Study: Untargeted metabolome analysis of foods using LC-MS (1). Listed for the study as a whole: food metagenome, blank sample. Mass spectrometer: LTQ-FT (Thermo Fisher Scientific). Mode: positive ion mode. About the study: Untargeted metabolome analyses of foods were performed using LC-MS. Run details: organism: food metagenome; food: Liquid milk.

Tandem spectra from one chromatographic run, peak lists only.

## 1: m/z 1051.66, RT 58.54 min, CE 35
773.014: 43
929.166: 100
930.637: 17
1009.932: 56

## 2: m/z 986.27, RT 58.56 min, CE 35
677.952: 17
683.151: 26
725.145: 34
781.553: 19
782.811: 13
788.533: 21
792.024: 16
803.537: 10
863.123: 14
864.485: 17
883.002: 14
894.857: 11
898.068: 13
930.468: 46
940.869: 23
967.617: 97
969.393: 100
978.657: 12

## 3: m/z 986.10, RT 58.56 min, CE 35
386.344: 29
574.475: 28
577.250: 22
589.540: 39
673.627: 26
700.021: 33
742.643: 67
792.083: 79
826.013: 23
863.056: 28
872.572: 24
892.119: 44
923.642: 36
944.019: 34
948.335: 34
957.829: 80
961.550: 51
965.539: 100

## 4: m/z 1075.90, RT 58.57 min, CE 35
573.094: 13
576.527: 10
616.938: 7
624.259: 13
683.197: 16
694.083: 13
725.017: 44
787.587: 16
792.854: 25
861.266: 11
991.178: 22
1003.024: 7
1003.867: 8
1035.133: 100
1039.217: 6
1045.317: 18
1055.407: 16
1063.615: 27

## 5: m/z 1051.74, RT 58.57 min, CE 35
434.708: 30
444.133: 17
730.190: 75
841.282: 39
843.370: 31
870.514: 29
953.362: 39
1036.771: 100

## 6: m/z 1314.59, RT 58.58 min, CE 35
616.317: 64
672.991: 18
722.250: 31
781.793: 26
824.222: 100
833.314: 77
1130.785: 21
1151.851: 76
1288.233: 19
1295.452: 63
1298.811: 72

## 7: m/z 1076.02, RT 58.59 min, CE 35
625.431: 11
676.825: 78
713.382: 7
714.165: 4
781.859: 14
792.336: 10
897.623: 11
917.063: 12
1004.651: 10
1037.242: 100

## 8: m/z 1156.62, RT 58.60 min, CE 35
555.461: 41
591.888: 15
1085.741: 7
1100.903: 96
1134.923: 100
1142.749: 69

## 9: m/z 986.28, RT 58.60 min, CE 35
457.144: 29
754.002: 21
754.694: 25
791.717: 48
863.317: 41
867.935: 64
876.182: 52
881.825: 31
891.145: 31
903.288: 55
930.741: 34
941.258: 65
946.531: 100
958.600: 35
964.001: 38
965.790: 70
967.923: 57
969.328: 53

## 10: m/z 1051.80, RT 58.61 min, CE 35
491.314: 21
996.521: 100
1008.291: 35
1032.778: 85

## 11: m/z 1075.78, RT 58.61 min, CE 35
516.738: 59
742.624: 42
891.881: 35
962.391: 22
1058.818: 100

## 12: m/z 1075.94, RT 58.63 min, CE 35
339.300: 8
392.238: 11
725.355: 28
742.524: 26
829.704: 34
857.676: 22
914.100: 5
976.454: 6
1021.483: 8
1024.462: 19
1033.780: 5
1035.793: 100
1054.127: 70
1055.609: 70
1056.483: 83
1057.240: 7

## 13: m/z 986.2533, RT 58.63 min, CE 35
493.448: 9
576.233: 8
632.990: 7
672.948: 13
757.624: 11
763.535: 11
791.696: 13
879.402: 8
900.091: 33
929.454: 40
937.483: 41
939.815: 38
943.285: 16
945.643: 12
956.945: 9
965.231: 56
969.517: 100
970.624: 44

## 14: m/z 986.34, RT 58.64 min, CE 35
462.371: 16
484.329: 22
528.992: 47
576.817: 23
611.245: 24
743.026: 22
756.116: 17
868.007: 100
898.746: 13
923.162: 20
933.975: 28
937.688: 38
942.508: 35
946.772: 45
957.672: 56
965.617: 91
969.390: 69
971.378: 31

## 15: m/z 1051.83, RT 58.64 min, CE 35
327.165: 28
577.318: 7
929.775: 52
965.432: 7
992.921: 46
1002.456: 32
1014.797: 100
1035.075: 78

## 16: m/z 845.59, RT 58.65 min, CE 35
265.081: 32
665.048: 22
743.511: 100
759.556: 16
809.199: 85
814.570: 72
825.092: 30

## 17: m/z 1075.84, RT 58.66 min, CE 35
518.138: 14
673.933: 5
730.971: 11
795.658: 13
807.150: 3
831.059: 15
863.212: 22
898.980: 10
1034.560: 10
1035.893: 7
1039.650: 3
1053.137: 37
1054.642: 100
1055.320: 19
1056.245: 65

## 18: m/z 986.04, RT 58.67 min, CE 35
355.280: 13
548.570: 7
633.101: 17
639.208: 7
643.515: 11
682.852: 15
787.587: 11
792.182: 8
816.360: 11
881.631: 13
897.982: 13
917.575: 38
946.341: 24
947.895: 9
950.161: 16
957.334: 20
964.041: 100
965.587: 54

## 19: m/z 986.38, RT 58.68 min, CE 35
368.299: 21
441.378: 24
755.446: 46
796.748: 34
863.839: 38
870.909: 29
899.308: 29
902.602: 21
923.811: 95
930.035: 14
936.700: 24
937.765: 24
946.822: 39
949.229: 38
956.773: 17
958.836: 100
961.306: 65
972.582: 67

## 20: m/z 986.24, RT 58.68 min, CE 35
527.645: 18
528.303: 21
535.282: 27
569.439: 48
754.110: 81
804.271: 78
825.417: 100
843.060: 34
848.302: 93
860.017: 26
863.661: 62
868.459: 47
869.154: 42
900.584: 45
921.838: 32
957.660: 35
967.083: 41
969.517: 32

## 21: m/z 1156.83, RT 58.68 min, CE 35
690.331: 3
742.193: 7
796.207: 11
893.544: 13
1054.322: 2
1118.679: 100
1120.119: 44
1140.396: 6

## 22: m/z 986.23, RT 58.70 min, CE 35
626.211: 12
698.770: 20
731.253: 12
742.598: 21
743.562: 38
752.513: 54
786.174: 15
796.225: 11
863.705: 38
868.351: 32
902.573: 21
908.548: 58
914.064: 35
942.125: 23
944.209: 47
946.391: 32
955.101: 44
965.728: 100

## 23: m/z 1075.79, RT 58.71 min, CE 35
531.083: 8
655.569: 6
748.246: 67
899.042: 31
938.841: 14
1009.332: 100
1011.516: 29
1021.042: 17
1056.905: 31
1066.922: 26

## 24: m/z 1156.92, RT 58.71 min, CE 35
353.692: 68
599.281: 19
668.417: 39
683.761: 33
692.634: 80
712.229: 15
742.512: 87
815.044: 52
999.534: 13
1096.077: 52
1101.132: 36
1118.404: 34
1122.214: 100
1122.902: 99
1139.552: 16

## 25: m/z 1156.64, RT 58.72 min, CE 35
448.878: 30
525.125: 39
778.358: 46
841.198: 100
1130.616: 49
1138.316: 15

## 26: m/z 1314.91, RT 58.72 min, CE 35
597.699: 29
898.864: 65
1238.452: 99
1269.908: 100

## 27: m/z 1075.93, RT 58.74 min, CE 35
430.147: 12
489.374: 10
624.444: 5
625.568: 10
754.858: 58
822.009: 3
921.686: 9
958.640: 20
962.466: 20
1022.519: 4
1039.767: 100

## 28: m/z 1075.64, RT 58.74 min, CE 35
851.116: 100
977.737: 52

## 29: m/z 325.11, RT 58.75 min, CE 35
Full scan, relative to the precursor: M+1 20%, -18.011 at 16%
162.829: 9
210.952: 4
212.114: 5
247.217: 2
253.293: 2
260.767: 4
267.187: 2
268.176: 93
269.279: 100
270.962: 8
288.956: 24
307.122: 15

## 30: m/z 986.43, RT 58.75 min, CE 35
489.461: 16
576.516: 15
616.037: 13
711.441: 18
726.307: 14
743.616: 11
754.477: 19
795.922: 11
826.021: 28
846.932: 41
863.632: 37
864.287: 12
871.834: 15
898.967: 11
917.689: 23
941.670: 81
958.267: 10
967.894: 100
